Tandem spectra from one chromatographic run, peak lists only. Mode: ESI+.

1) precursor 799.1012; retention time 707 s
799.1007; 18 / 605.0706; 33 / 587.0610; 4 / 411.0463; 100 / 393.0356; 3 / 217.0175; 61

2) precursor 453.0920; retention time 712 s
453.0929; 26 / 259.0631; 100 / 217.0176; 29

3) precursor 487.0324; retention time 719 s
487.0367; 24 / 470.2402; 5 / 445.0184; 24 / 442.8755; 3 / 427.0101; 100 / 382.9360; 3 / 366.9688; 11 / 357.0374; 4 / 338.9615; 4 / 324.9052; 24 / 322.8528; 3 / 293.2094; 6 / 262.9759; 5 / 250.9862; 6 / 232.9934; 6 / 232.9779; 10 / 217.0206; 3 / 195.0382; 5 / 148.8869; 5 / 146.8720; 7

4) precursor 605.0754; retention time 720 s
605.0751; 11 / 411.0464; 81 / 217.0176; 100

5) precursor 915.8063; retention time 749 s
915.8055; 100 / 830.5721; 1 / 721.5976; 1 / 721.5677; 1 / 721.5305; 1 / 721.4804; 11 / 611.8777; 1 / 547.4475; 1 / 253.0846; 1 / 195.0340; 1 / 59.0630; 4

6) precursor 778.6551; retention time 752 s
778.6534; 100 / 761.6380; 16 / 743.6179; 90 / 731.5773; 3 / 725.6089; 11 / 507.4344; 5 / 491.3345; 7 / 473.3283; 26 / 461.2974; 5 / 237.0431; 5 / 221.0479; 20 / 193.0160; 4

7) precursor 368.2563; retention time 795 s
368.2600; 100 / 351.3040; 2 / 351.2840; 2 / 351.2375; 4 / 351.2187; 4 / 333.2813; 9 / 333.2356; 3 / 333.2096; 4 / 308.0205; 3 / 307.9783; 19 / 307.9379; 2 / 264.0146; 3 / 263.9678; 6 / 247.9561; 4 / 238.9757; 3 / 217.0172; 3 / 195.0323; 4 / 161.8486; 3 / 149.0220; 4 / 116.9681; 2 / 102.0912; 5 / 80.9497; 2

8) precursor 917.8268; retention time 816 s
917.8255; 100 / 857.5713; 1 / 857.5258; 1 / 835.6454; 1 / 832.5975; 2 / 822.4852; 1 / 723.4667; 1 / 613.8805; 1 / 59.0623; 6

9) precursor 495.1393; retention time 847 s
495.1415; 34 / 435.0372; 5 / 434.9900; 6 / 433.0234; 4 / 413.2658; 9 / 390.9693; 4 / 374.9907; 5 / 374.9352; 10 / 301.0733; 14 / 262.9798; 3 / 259.0647; 100 / 238.9969; 8 / 217.0190; 17

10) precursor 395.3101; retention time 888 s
350.9689; 7 / 335.0532; 40 / 334.9890; 6 / 334.9107; 4 / 314.9815; 5 / 313.0273; 4 / 294.0067; 5 / 293.0032; 8 / 290.9435; 4 / 269.0352; 11 / 250.9949; 5 / 233.9872; 7 / 232.9821; 36 / 226.9868; 6 / 219.0535; 7 / 217.0152; 7 / 201.0436; 100 / 195.0355; 11 / 140.9888; 10 / 105.0284; 6 / 98.9402; 5 / 59.0630; 14

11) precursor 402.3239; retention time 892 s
385.3438; 18 / 385.2971; 69 / 385.2202; 13 / 367.3258; 17 / 367.2788; 16 / 359.9592; 10 / 344.0743; 11 / 342.0920; 21 / 342.0307; 10 / 341.9426; 53 / 316.9756; 11 / 283.2646; 22 / 282.0405; 11 / 281.9594; 46 / 274.9721; 13 / 259.0662; 13 / 256.9626; 100 / 237.9678; 33 / 217.0163; 15 / 214.9497; 17 / 172.9449; 12 / 59.0632; 13

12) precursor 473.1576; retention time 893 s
413.2608; 3 / 412.9584; 8 / 390.9700; 7 / 352.9598; 3 / 279.0926; 14 / 237.0825; 100 / 195.0351; 80 / 134.9778; 3 / 116.9679; 18

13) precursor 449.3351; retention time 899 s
449.3408; 100 / 414.3438; 7 / 405.0194; 5 / 388.9791; 9 / 388.9435; 3 / 388.9115; 4 / 387.0816; 8 / 368.3383; 3 / 361.0280; 7 / 344.9972; 7 / 328.9738; 6 / 293.0031; 7 / 272.9772; 5 / 255.0953; 4 / 253.0855; 4 / 238.9953; 4 / 232.9813; 7 / 197.0369; 4 / 196.0371; 3 / 195.0353; 14 / 116.9661; 3 / 59.0624; 63

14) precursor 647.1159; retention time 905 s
453.0909; 100 / 411.0451; 18 / 259.0640; 94 / 217.0168; 54

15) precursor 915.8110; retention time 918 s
915.8091; 100 / 830.5573; 1 / 721.5056; 5 / 721.4784; 6 / 253.0931; 2 / 195.0441; 1 / 59.0625; 5

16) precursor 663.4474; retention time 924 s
663.4515; 100 / 607.3868; 26 / 603.0744; 2 / 551.3248; 22 / 525.8978; 2 / 495.2644; 27 / 469.3476; 1 / 469.3229; 3 / 469.0592; 2 / 455.0106; 2 / 439.2026; 7 / 383.1384; 3 / 369.3479; 2 / 275.0398; 1 / 259.0639; 1 / 217.0163; 2 / 195.0379; 1

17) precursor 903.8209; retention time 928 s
606.5527; 4 / 604.5350; 100 / 603.5315; 54 / 602.5228; 4

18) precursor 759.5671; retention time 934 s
759.5700; 100 / 565.0814; 1 / 504.1064; 1 / 430.0912; 1 / 371.0526; 2 / 355.0764; 1 / 341.0246; 1 / 282.0470; 1 / 281.0527; 1 / 185.0760; 3 / 184.0728; 16

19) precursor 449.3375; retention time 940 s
449.3425; 100 / 405.0338; 4 / 388.9587; 7 / 368.3369; 5 / 361.0250; 5 / 345.0160; 5 / 344.9862; 6 / 329.0113; 4 / 328.9787; 3 / 328.9542; 3 / 292.9982; 6 / 284.9785; 5 / 272.9750; 5 / 254.9704; 3 / 254.0926; 4 / 238.9981; 4 / 232.9788; 7 / 197.0383; 3 / 196.0386; 6 / 195.0367; 14 / 116.9670; 4 / 59.0624; 72

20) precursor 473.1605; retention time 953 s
473.1618; 20 / 429.0119; 3 / 413.2681; 4 / 412.9616; 6 / 390.9694; 6 / 308.9590; 4 / 279.0942; 13 / 237.0834; 100 / 195.0363; 82 / 134.9777; 4 / 116.9675; 17

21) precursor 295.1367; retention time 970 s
295.1360; 4 / 237.0832; 100 / 195.0359; 98 / 134.9780; 7 / 116.9681; 57

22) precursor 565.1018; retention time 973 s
371.0533; 100 / 353.0420; 3 / 329.0063; 14 / 310.9974; 5 / 268.9507; 3 / 195.0351; 29 / 116.9678; 3

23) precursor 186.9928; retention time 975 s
186.9922; 31 / 169.9679; 38 / 169.0912; 8 / 145.9682; 4 / 133.9744; 3 / 128.1078; 4 / 127.9560; 29 / 127.0899; 6 / 123.0773; 4 / 113.9502; 5 / 104.9925; 100 / 98.9758; 4 / 85.9452; 5

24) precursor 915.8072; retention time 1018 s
915.8143; 100 / 721.5571; 2 / 721.5165; 3 / 721.4894; 6 / 721.4505; 3 / 253.0865; 1 / 59.0626; 6

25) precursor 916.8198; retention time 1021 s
916.8094; 100 / 899.5754; 1 / 881.7487; 1 / 881.5622; 1 / 858.4673; 1 / 856.8781; 1 / 856.8198; 3 / 851.5226; 5 / 839.4919; 3 / 821.4827; 3 / 821.4656; 2 / 722.5806; 1 / 722.5059; 3 / 722.4748; 3 / 617.5122; 2 / 59.0625; 4

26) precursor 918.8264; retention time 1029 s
918.8260; 100 / 883.5501; 1 / 859.6337; 1 / 859.5914; 1 / 859.0170; 2 / 858.8125; 1 / 858.4965; 2 / 823.4902; 3 / 815.0527; 1 / 738.7919; 1 / 665.0201; 2 / 621.0419; 1 / 59.0630; 6

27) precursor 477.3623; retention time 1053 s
477.3692; 100 / 460.3101; 9 / 432.9910; 12 / 417.1535; 11 / 417.0517; 63 / 416.9778; 69 / 398.9616; 10 / 373.0013; 10 / 372.9415; 52 / 370.1196; 15 / 357.0013; 15 / 356.9239; 37 / 315.0209; 11 / 314.9803; 20 / 296.9069; 11 / 283.2218; 9 / 263.0140; 15 / 259.0677; 13 / 232.9829; 9 / 217.0185; 21 / 195.0354; 29 / 59.0627; 43

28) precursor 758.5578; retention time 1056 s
503.1102; 8 / 415.0380; 5 / 371.0522; 4 / 341.0221; 4 / 281.0503; 8 / 184.0732; 100

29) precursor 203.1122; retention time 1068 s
203.1101; 14 / 185.0916; 4 / 173.1074; 3 / 170.1074; 3 / 167.0828; 6 / 162.0038; 5 / 161.9669; 3 / 161.0656; 19 / 155.0842; 6 / 143.0544; 77 / 143.0192; 31 / 142.9752; 7 / 125.0702; 5 / 125.0250; 3 / 119.0185; 10 / 111.0035; 12 / 101.9509; 13 / 101.0085; 100 / 98.9752; 3 / 82.9987; 98

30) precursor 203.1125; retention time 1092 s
203.1102; 16 / 185.0947; 7 / 167.0802; 7 / 162.0061; 3 / 161.9747; 5 / 161.0665; 18 / 161.0303; 6 / 155.0814; 6 / 143.0557; 65 / 143.0190; 43 / 119.0187; 12 / 111.0017; 16 / 102.9686; 4 / 101.9684; 3 / 101.0078; 95 / 98.9775; 6 / 82.9989; 100

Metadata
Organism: Homo sapiens
Run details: material: fasted plasma; method: positive mode QTOF; clinical group: healthy control
Study: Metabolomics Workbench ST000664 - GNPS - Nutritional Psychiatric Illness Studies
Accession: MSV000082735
